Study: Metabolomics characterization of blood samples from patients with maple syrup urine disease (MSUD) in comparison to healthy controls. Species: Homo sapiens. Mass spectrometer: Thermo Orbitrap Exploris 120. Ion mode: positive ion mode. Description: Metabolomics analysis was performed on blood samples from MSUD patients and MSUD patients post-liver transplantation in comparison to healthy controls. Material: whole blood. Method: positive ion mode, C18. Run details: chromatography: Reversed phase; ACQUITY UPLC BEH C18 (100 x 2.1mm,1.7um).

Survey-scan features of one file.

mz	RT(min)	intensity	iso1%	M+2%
255.6201	6.02	3.0e6	-	-
214.0834	6.02	2.6e6	-	-
631.2369	6.02	2.5e6	-	-
206.0770	6.02	1.9e6	-	-
163.1115	6.02	1.7e6	-	-
391.2815	6.02	1.3e6	-	-
319.1508	6.02	1.3e6	-	-
193.1585	6.02	1.1e6	-	-
130.0498	6.02	9.5e5	-	-
131.0855	6.02	9.0e5	-	-
389.2500	6.02	9.0e5	-	-
474.2844	6.03	6.2e6	41	-
445.1253	6.03	5.3e6	36	52
369.1688	6.03	4.5e6	40	-
790.3785	6.03	4.4e6	45	-
95.0494	6.03	4.2e6	-	-
488.2979	6.03	4.0e6	-	-
646.4710	6.03	3.1e6	-	-
795.3328	6.03	2.9e6	-	-
359.2031	6.03	2.1e6	-	-
147.0650	6.03	2.0e6	-	-
472.1442	6.03	2.0e6	-	-
651.4275	6.03	1.9e6	-	-
249.1124	6.03	1.9e6	-	-
811.3069	6.03	1.7e6	-	-
129.0546	6.03	1.7e6	-	-
228.2684	6.03	1.5e6	-	-
467.1207	6.03	1.5e6	-	-
135.1167	6.03	1.5e6	-	-
83.0494	6.03	1.4e6	-	-
163.0726	6.03	1.1e6	-	-
104.1153	6.03	9.0e5	-	-
410.3107	6.03	7.9e5	-	-
272.2578	6.04	6.6e6	14	54
226.1223	6.04	1.7e6	-	-
85.0288	6.04	1.5e6	-	-
329.0047	6.04	1.4e6	-	-
441.0674	6.04	1.3e6	-	-
300.2894	6.04	1.2e6	-	-
388.1677	6.04	1.2e6	-	-
419.2258	6.04	1.1e6	-	-
527.2853	6.04	1.1e6	-	-
108.0810	6.04	9.5e5	-	-
290.2683	6.05	7.9e6	-	-
305.1587	6.05	5.1e6	-	-
215.1574	6.05	2.8e6	-	-
270.3150	6.05	2.6e6	-	-
214.2526	6.05	2.3e6	-	-
214.1674	6.05	1.6e6	-	-
322.1857	6.05	1.4e6	-	-
456.3235	6.05	1.3e6	-	-
192.6465	6.05	1.1e6	-	-
111.0807	6.05	1.0e6	-	-
436.2380	6.05	8.1e5	-	-
327.1407	6.06	8.1e6	20	-
398.2407	6.06	6.9e6	17	-
477.3788	6.06	6.5e6	27	-
393.2851	6.06	6.4e6	21	-
463.3629	6.06	4.2e6	-	-
477.3426	6.06	2.9e6	-	-
200.2372	6.06	2.2e6	-	-
373.1335	6.06	1.8e6	-	-
343.1148	6.06	1.6e6	-	-
327.0075	6.06	1.2e6	-	-
563.3759	6.06	8.4e5	-	-
246.1518	6.06	1.3e7	15	-
244.2631	6.06	6.8e6	16	-
186.2215	6.06	2.2e6	-	-
84.0953	6.07	4.0e6	-	-
85.0783	6.07	2.8e6	-	-
286.3099	6.07	2.7e6	-	-
332.3153	6.07	1.5e6	-	-
89.0713	6.07	1.3e6	-	-
97.1015	6.07	1.1e6	-	-
261.1305	6.07	8.1e5	-	-
103.1120	6.08	1.1e7	-	-
370.2943	6.08	2.9e6	-	-
286.2735	6.08	1.4e6	-	-
341.3154	6.08	1.3e6	-	-
212.2370	6.08	1.2e6	-	-
133.0647	6.09	3.8e6	-	-
269.1717	6.09	1.7e6	-	-
233.1315	6.09	9.8e5	-	-
426.1952	6.09	1.4e7	87	-
483.1855	6.09	1.4e7	50	17
846.4414	6.09	1.3e7	60	-
219.0938	6.09	1.3e7	44	-
83.0860	6.09	8.0e6	-	-
851.3960	6.09	7.7e6	57	-
494.2527	6.09	7.0e6	-	-
397.2002	6.09	6.6e6	-	-
295.1170	6.09	6.5e6	-	-
473.1568	6.09	5.5e6	38	57
104.0624	6.09	5.0e6	-	-
239.6070	6.09	4.8e6	-	-
495.1527	6.09	4.6e6	-	-
248.6122	6.09	4.2e6	-	-
115.0544	6.09	3.8e6	-	-
531.2728	6.09	3.7e6	-	-
260.1203	6.09	3.4e6	40	-
103.0545	6.09	3.0e6	-	-
299.1484	6.09	2.6e6	-	-
240.1084	6.09	2.6e6	-	-
263.1275	6.09	2.5e6	-	-
95.0493	6.09	2.4e6	-	-
228.0990	6.09	2.2e6	-	-
458.2526	6.09	2.1e6	-	-
511.1256	6.09	2.0e6	-	-
103.8009	6.09	1.7e6	-	-
414.3204	6.09	1.3e6	-	-
533.2135	6.09	1.2e6	-	-
255.5818	6.09	1.2e6	-	-
145.1011	6.09	1.0e6	-	-
516.3288	6.10	8.7e6	37	-
117.0700	6.10	4.8e6	-	-
867.3697	6.10	4.5e6	43	-
398.2037	6.10	2.9e6	-	-
269.6356	6.10	2.8e6	-	-
111.0443	6.10	1.9e6	-	-
505.1061	6.10	1.5e6	-	-
357.2669	6.10	1.3e6	-	-
303.0542	6.10	1.1e6	-	-
274.2650	6.10	1.0e6	-	-
390.3569	6.11	8.3e6	24	-
446.2527	6.11	6.6e6	37	-
182.0090	6.11	3.9e6	-	-
177.1272	6.11	3.3e6	-	-
172.5707	6.11	2.2e6	-	-
500.1755	6.11	1.9e6	-	-
98.5124	6.11	1.7e6	-	-
103.8029	6.11	1.2e6	-	-
419.2438	6.11	1.2e6	-	-
447.2916	6.12	6.2e6	22	-
495.2562	6.12	2.6e6	-	-
387.2338	6.12	2.4e6	-	-
329.1927	6.12	2.1e6	-	-
207.0987	6.12	2.0e6	-	-
311.1821	6.12	1.9e6	-	-
202.6596	6.12	1.4e6	-	-
89.5072	6.12	1.3e6	-	-
555.3164	6.12	1.3e6	-	-
298.3465	6.12	1.3e6	-	-
83.0608	6.13	6.2e6	-	-
184.1695	6.13	3.4e6	-	-
282.3673	6.13	1.3e6	-	-
256.2267	6.13	1.1e6	-	-
241.1728	6.13	7.1e6	-	-
79.0758	6.13	2.8e6	-	-
314.3412	6.13	1.7e6	-	-
476.3146	6.13	1.6e6	-	-
154.9901	6.13	1.6e6	-	-
253.1404	6.13	1.6e6	-	-
509.2334	6.13	1.4e6	-	-
79.0421	6.13	1.2e6	-	-
258.2787	6.14	7.3e6	-	-
451.2746	6.14	5.9e6	25	-
493.2595	6.14	3.0e6	-	-
395.3086	6.14	2.5e6	-	-
495.3458	6.14	2.3e6	-	-
260.1674	6.14	2.2e6	-	-
170.0962	6.14	1.6e6	-	-
376.2919	6.14	1.6e6	-	-
473.2640	6.14	1.4e6	-	-
396.3109	6.14	1.4e6	-	-
105.0426	6.14	1.2e6	-	-
531.2167	6.14	1.0e6	-	-
217.1046	6.14	7.7e5	-	-
416.3360	6.15	3.1e6	-	-
581.0882	6.15	1.6e6	-	-
279.1011	6.15	1.6e6	-	-
341.2769	6.15	1.5e6	-	-
349.1980	6.15	1.0e6	-	-
396.3254	6.16	1.3e6	-	-
448.3411	6.16	3.4e6	-	-
369.3473	6.16	1.7e6	-	-
272.2943	6.16	1.3e6	-	-
284.2943	6.17	1.3e7	23	-
457.2760	6.17	5.4e6	26	-
474.3567	6.17	4.0e6	33	-
452.3208	6.17	3.4e6	28	-
442.3517	6.17	2.8e6	-	-
102.1236	6.17	1.9e6	-	-
299.1747	6.17	1.1e6	-	-
312.2527	6.17	9.9e5	-	-
215.1252	6.17	9.1e5	-	-
341.2622	6.17	8.7e5	-	-
424.3411	6.18	7.1e6	-	-
386.3256	6.18	5.6e6	-	-
239.1611	6.18	4.7e6	-	-
445.3125	6.18	3.1e6	-	-
195.0988	6.18	2.1e6	-	-
111.0204	6.18	1.9e6	-	-
266.2836	6.18	1.8e6	-	-
225.1454	6.18	1.7e6	-	-
387.2705	6.18	1.4e6	-	-
354.3358	6.18	1.2e6	-	-
148.0967	6.18	1.2e6	-	-
102.1480	6.18	1.2e6	-	-
355.2444	6.19	7.3e6	17	-
418.3881	6.19	6.7e6	24	-
